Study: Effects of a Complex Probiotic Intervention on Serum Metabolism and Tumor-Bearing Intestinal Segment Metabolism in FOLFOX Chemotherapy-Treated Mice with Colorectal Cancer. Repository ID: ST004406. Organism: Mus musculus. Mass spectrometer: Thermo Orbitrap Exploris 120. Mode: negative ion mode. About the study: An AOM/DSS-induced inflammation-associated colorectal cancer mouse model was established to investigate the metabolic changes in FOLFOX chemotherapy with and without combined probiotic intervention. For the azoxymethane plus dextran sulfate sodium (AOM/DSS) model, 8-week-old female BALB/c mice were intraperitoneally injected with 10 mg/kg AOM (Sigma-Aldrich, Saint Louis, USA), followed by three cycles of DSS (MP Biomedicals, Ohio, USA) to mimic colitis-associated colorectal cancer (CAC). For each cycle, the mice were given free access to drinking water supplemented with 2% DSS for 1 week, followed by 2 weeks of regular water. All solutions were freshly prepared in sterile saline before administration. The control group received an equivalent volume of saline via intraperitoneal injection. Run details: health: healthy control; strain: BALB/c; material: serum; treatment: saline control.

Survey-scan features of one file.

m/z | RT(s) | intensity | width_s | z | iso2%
188.082 | 159 | 2.5e5 | 5 | - | -
154.036 | 159 | 1.8e5 | 11 | - | -
277.072 | 159 | 1.6e5 | 6 | - | -
165.033 | 159 | 1.6e5 | 3 | - | -
254.079 | 159 | 1.3e5 | 3 | - | -
102.056 | 159 | 1.2e5 | 5 | - | -
247.165 | 159 | 1.1e5 | 3 | - | -
207.077 | 159 | 1.1e5 | 5 | - | -
320.160 | 159 | 1.1e5 | 3 | - | -
374.144 | 159 | 1.0e5 | 5 | - | -
384.197 | 159 | 9.6e4 | 3 | - | -
365.088 | 159 | 9.0e4 | 5 | - | -
263.057 | 159 | 8.8e4 | 4 | - | -
150.022 | 159 | 8.6e4 | 3 | - | -
267.082 | 159 | 8.2e4 | 5 | - | -
190.050 | 159 | 7.7e4 | 3 | - | -
185.012 | 159 | 7.2e4 | 3 | - | -
282.032 | 159 | 7.2e4 | 4 | - | -
252.098 | 159 | 7.0e4 | 5 | - | -
154.062 | 159 | 7.0e4 | 4 | - | -
269.086 | 159 | 6.4e4 | 3 | - | -
244.099 | 159 | 5.5e4 | 3 | - | -
481.234 | 159 | 5.4e4 | 10 | - | -
158.988 | 159 | 5.2e4 | 20 | - | -
431.219 | 159 | 4.9e4 | 9 | - | -
387.140 | 159 | 4.7e4 | 3 | - | -
158.045 | 159 | 4.2e4 | 4 | - | -
325.076 | 159 | 3.5e4 | 3 | - | -
155.020 | 159 | 3.4e4 | 11 | - | -
335.078 | 159 | 3.4e4 | 5 | - | -
199.010 | 159 | 3.3e4 | 6 | - | -
125.035 | 159 | 3.1e4 | 4 | - | -
210.016 | 159 | 2.6e4 | 5 | - | -
281.098 | 160 | 7.4e5 | 4 | 1 | -
128.071 | 160 | 3.0e5 | 3 | - | -
397.114 | 160 | 2.7e5 | 5 | - | -
322.076 | 160 | 2.6e5 | 3 | - | -
428.176 | 160 | 2.1e5 | 3 | - | -
193.034 | 160 | 1.8e5 | 5 | - | -
303.080 | 160 | 1.8e5 | 3 | - | -
209.066 | 160 | 1.3e5 | 7 | - | -
406.151 | 160 | 1.0e5 | 3 | - | -
313.039 | 160 | 8.9e4 | 3 | - | -
396.118 | 160 | 7.9e4 | 5 | - | -
643.087 | 160 | 3.3e4 | 36 | - | -
635.281 | 160 | 3.4e5 | 3 | - | -
336.134 | 160 | 2.3e5 | 3 | 1 | -
457.234 | 160 | 2.2e5 | 11 | 1 | -
219.977 | 160 | 8.7e4 | 4 | - | -
199.058 | 160 | 7.7e4 | 12 | - | -
251.078 | 160 | 5.6e4 | 7 | - | -
354.102 | 160 | 4.2e4 | 5 | - | -
619.456 | 160 | 2.7e4 | 4 | - | -
146.045 | 161 | 3.4e5 | 3 | - | -
245.042 | 161 | 2.7e5 | 5 | 1 | 29
143.991 | 161 | 6.9e4 | 8 | - | -
435.251 | 161 | 4.3e4 | 9 | - | -
171.997 | 161 | 3.5e4 | 7 | - | -
255.046 | 161 | 3.4e4 | 3 | - | -
226.995 | 161 | 3.4e4 | 5 | - | -
223.019 | 161 | 3.1e4 | 5 | - | -
203.988 | 161 | 2.7e4 | 5 | - | -
272.061 | 162 | 1.1e6 | 5 | 1 | 2
325.088 | 162 | 5.4e5 | 5 | - | -
363.191 | 162 | 1.0e5 | 3 | - | -
229.007 | 162 | 8.7e4 | 4 | - | -
181.047 | 162 | 8.1e5 | 3 | - | -
244.043 | 162 | 4.9e5 | 3 | - | -
299.072 | 162 | 2.4e5 | 4 | 1 | -
311.222 | 162 | 8.4e4 | 3 | - | -
138.042 | 162 | 8.2e4 | 4 | - | -
159.056 | 162 | 7.0e4 | 14 | - | -
330.030 | 162 | 4.9e4 | 3 | - | -
119.946 | 162 | 3.9e4 | 3 | - | -
236.004 | 162 | 2.8e4 | 6 | - | -
433.234 | 163 | 5.6e5 | 11 | 1 | -
370.078 | 163 | 6.7e4 | 10 | - | -
283.163 | 163 | 6.6e4 | 3 | - | -
359.149 | 163 | 6.2e4 | 3 | - | -
171.040 | 163 | 5.6e4 | 4 | - | -
437.266 | 163 | 4.1e4 | 6 | - | -
148.970 | 163 | 3.6e4 | 3 | - | -
235.952 | 163 | 2.7e4 | 3 | - | -
209.948 | 164 | 7.9e5 | 4 | 1 | 14
229.144 | 164 | 1.6e5 | 4 | - | -
241.216 | 164 | 1.4e5 | 62 | - | -
409.234 | 164 | 1.2e5 | 10 | 1 | -
131.084 | 164 | 8.5e4 | 4 | - | -
225.926 | 164 | 5.7e4 | 3 | - | -
263.037 | 164 | 4.4e4 | 2 | - | -
194.905 | 164 | 4.2e4 | 4 | - | -
356.170 | 164 | 3.2e4 | 5 | - | -
202.986 | 164 | 2.6e4 | 5 | - | -
267.008 | 165 | 7.3e5 | 4 | - | -
472.029 | 165 | 3.4e5 | 3 | - | -
282.982 | 165 | 1.2e5 | 5 | - | -
364.086 | 165 | 1.0e5 | 4 | - | -
503.976 | 165 | 8.6e4 | 3 | - | -
468.169 | 165 | 8.0e4 | 3 | - | -
572.980 | 165 | 5.3e4 | 3 | - | -
419.115 | 165 | 3.8e4 | 3 | - | -
387.051 | 165 | 1.7e6 | 3 | 1 | -
403.025 | 165 | 9.0e5 | 3 | 1 | 6
608.046 | 165 | 6.6e5 | 3 | 1 | 9
592.072 | 165 | 5.9e5 | 3 | 1 | -
126.019 | 165 | 5.6e5 | 4 | - | -
116.035 | 165 | 4.7e5 | 3 | - | -
488.003 | 165 | 3.4e5 | 3 | - | -
113.024 | 165 | 3.3e5 | 3 | - | -
624.020 | 165 | 1.7e5 | 3 | - | -
813.067 | 165 | 1.7e5 | 3 | 1 | -
365.070 | 165 | 1.6e5 | 3 | - | -
463.038 | 165 | 9.8e4 | 3 | - | -
279.090 | 165 | 9.7e4 | 7 | - | -
829.040 | 165 | 8.2e4 | 3 | - | -
373.185 | 165 | 8.0e4 | 2 | - | -
791.076 | 165 | 7.7e4 | 3 | - | -
74.024 | 165 | 7.0e4 | 3 | - | -
461.126 | 165 | 6.6e4 | 5 | - | -
182.017 | 165 | 5.6e4 | 3 | - | -
460.984 | 165 | 5.2e4 | 3 | - | -
342.994 | 165 | 4.0e4 | 3 | - | -
324.043 | 165 | 2.9e4 | 3 | - | -
148.040 | 165 | 2.9e4 | 6 | - | -
181.071 | 166 | 1.3e6 | 4 | 1 | -
368.123 | 166 | 6.5e5 | 3 | - | -
244.066 | 166 | 6.5e5 | 3 | 1 | -
277.072 | 166 | 5.4e5 | 3 | 1 | -
71.013 | 166 | 5.0e5 | 3 | - | -
397.114 | 166 | 2.9e5 | 3 | - | -
259.012 | 166 | 1.8e5 | 4 | - | -
278.980 | 166 | 1.7e5 | 3 | - | -
276.076 | 166 | 1.6e5 | 3 | - | -
235.973 | 166 | 1.3e5 | 38 | - | -
235.081 | 166 | 1.2e5 | 3 | - | -
396.118 | 166 | 1.1e5 | 3 | - | -
337.093 | 166 | 1.0e5 | 3 | - | -
134.894 | 166 | 9.4e4 | 6 | - | -
227.128 | 166 | 8.1e4 | 4 | - | -
379.067 | 166 | 7.4e4 | 3 | - | -
299.966 | 166 | 6.8e4 | 3 | - | -
425.009 | 166 | 6.4e4 | 4 | - | -
485.028 | 166 | 6.4e4 | 5 | - | -
545.040 | 166 | 5.9e4 | 3 | - | -
409.033 | 166 | 5.0e4 | 3 | - | -
493.095 | 166 | 3.1e4 | 3 | - | -
462.981 | 166 | 2.7e4 | 3 | - | -
217.047 | 167 | 6.6e5 | 3 | - | -
229.118 | 167 | 4.4e5 | 3 | - | -
179.020 | 167 | 3.8e5 | 3 | - | -
142.050 | 167 | 2.7e5 | 3 | - | -
340.020 | 167 | 2.5e5 | 5 | - | -
264.034 | 167 | 1.9e5 | 5 | - | -
219.046 | 167 | 1.8e5 | 5 | - | -
339.091 | 167 | 1.6e5 | 5 | - | -
259.129 | 167 | 1.4e5 | 3 | - | -
328.121 | 167 | 1.0e5 | 3 | - | -
572.125 | 167 | 1.0e5 | 5 | - | -
469.054 | 167 | 7.0e4 | 7 | - | -
247.039 | 167 | 6.6e4 | 4 | - | -
349.050 | 167 | 6.5e4 | 3 | - | -
130.050 | 167 | 4.6e5 | 3 | - | -
155.001 | 167 | 1.7e5 | 45 | - | -
310.113 | 167 | 1.6e5 | 3 | - | -
322.113 | 167 | 1.6e5 | 3 | - | -
122.975 | 167 | 1.5e5 | 13 | - | -
422.023 | 167 | 1.2e5 | 4 | - | -
142.020 | 167 | 1.2e5 | 49 | - | -
226.057 | 167 | 1.2e5 | 3 | - | -
133.050 | 167 | 7.8e4 | 6 | - | -
102.019 | 167 | 7.4e4 | 5 | - | -
111.031 | 167 | 6.9e4 | 4 | - | -
504.025 | 167 | 6.7e4 | 4 | - | -
296.097 | 167 | 6.2e4 | 3 | - | -
140.023 | 167 | 5.2e4 | 5 | - | -
418.324 | 167 | 4.4e4 | 7 | - | -
310.149 | 168 | 1.2e6 | 5 | 1 | -
215.103 | 168 | 7.3e5 | 3 | - | -
96.020 | 168 | 6.4e5 | 5 | - | -
243.097 | 168 | 5.6e5 | 3 | - | -
183.028 | 168 | 4.8e5 | 6 | - | -
281.087 | 168 | 3.5e5 | 5 | - | -
99.008 | 168 | 2.8e5 | 3 | - | -
156.052 | 168 | 2.6e5 | 5 | - | -
285.100 | 168 | 2.1e5 | 5 | - | -
115.003 | 168 | 2.0e5 | 6 | - | -
116.928 | 168 | 1.6e5 | 11 | - | -
196.061 | 168 | 1.5e5 | 3 | - | -
127.026 | 168 | 1.3e5 | 3 | - | -
192.029 | 168 | 1.0e5 | 5 | - | -
313.169 | 168 | 1.0e5 | 3 | - | -
381.007 | 168 | 9.8e4 | 4 | - | -
385.114 | 168 | 8.8e4 | 4 | - | -
321.066 | 168 | 8.6e4 | 5 | - | -
282.100 | 168 | 8.5e4 | 4 | - | -
112.015 | 168 | 8.5e4 | 6 | - | -
223.019 | 168 | 7.5e4 | 3 | - | -
352.124 | 168 | 7.4e4 | 5 | - | -
179.072 | 168 | 7.1e4 | 3 | - | -
293.048 | 168 | 7.0e4 | 7 | - | -
